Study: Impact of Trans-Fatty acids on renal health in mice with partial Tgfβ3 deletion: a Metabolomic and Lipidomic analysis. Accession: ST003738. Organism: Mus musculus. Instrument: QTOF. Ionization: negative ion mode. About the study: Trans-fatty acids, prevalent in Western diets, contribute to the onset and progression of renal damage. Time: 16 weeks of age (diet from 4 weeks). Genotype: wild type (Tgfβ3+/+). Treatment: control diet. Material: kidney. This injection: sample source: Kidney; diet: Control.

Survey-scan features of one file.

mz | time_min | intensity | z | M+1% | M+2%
882.488 | 14.75 | 3.5e3 | - | - | -
820.509 | 14.75 | 1.9e3 | 1 | 48 | -
327.233 | 14.75 | 1.2e3 | - | - | -
1054.470 | 14.75 | 1.1e3 | - | - | -
817.511 | 14.75 | 9.9e2 | - | - | -
961.438 | 14.77 | 1.1e3 | - | - | -
431.977 | 14.77 | 1.0e3 | - | - | -
796.521 | 14.78 | 3.1e3 | 1 | 69 | -
1021.521 | 14.78 | 2.7e3 | 1 | 59 | -
1030.473 | 14.78 | 1.8e3 | 1 | 58 | -
1017.498 | 14.78 | 1.2e3 | - | - | -
984.469 | 14.80 | 2.6e3 | - | - | -
1089.506 | 14.80 | 9.6e2 | - | - | -
816.574 | 14.82 | 3.8e3 | 1 | 46 | 18
985.475 | 14.82 | 3.5e3 | 1 | 49 | 39
902.586 | 14.82 | 1.5e3 | - | - | -
899.465 | 14.82 | 1.0e3 | - | - | -
1016.500 | 14.83 | 1.9e3 | - | - | -
1015.522 | 14.83 | 1.7e3 | - | - | -
1053.464 | 14.83 | 1.7e3 | - | - | -
1052.458 | 14.83 | 1.5e3 | - | - | -
303.233 | 14.83 | 1.3e3 | - | - | -
1004.045 | 14.83 | 1.1e3 | 2 | 120 | -
331.983 | 14.83 | 9.8e2 | - | - | -
884.585 | 14.83 | 9.7e2 | - | - | -
852.477 | 14.87 | 1.4e3 | - | - | -
870.539 | 14.88 | 1.5e3 | - | - | -
853.466 | 14.88 | 1.4e3 | - | - | -
936.432 | 14.90 | 1.8e3 | 1 | 52 | 41
935.429 | 14.90 | 1.3e3 | - | - | -
785.515 | 14.90 | 1.3e3 | - | - | -
870.446 | 14.92 | 1.6e3 | - | - | -
984.493 | 14.93 | 2.3e3 | - | - | -
700.523 | 14.93 | 1.9e3 | - | - | -
786.563 | 14.95 | 1.6e3 | - | - | -
986.500 | 14.97 | 1.5e3 | - | - | -
123.004 | 14.97 | 1.3e3 | - | - | -
57.951 | 14.97 | 1.0e3 | - | - | -
906.574 | 14.98 | 3.9e3 | - | - | -
967.538 | 14.98 | 1.7e3 | - | - | -
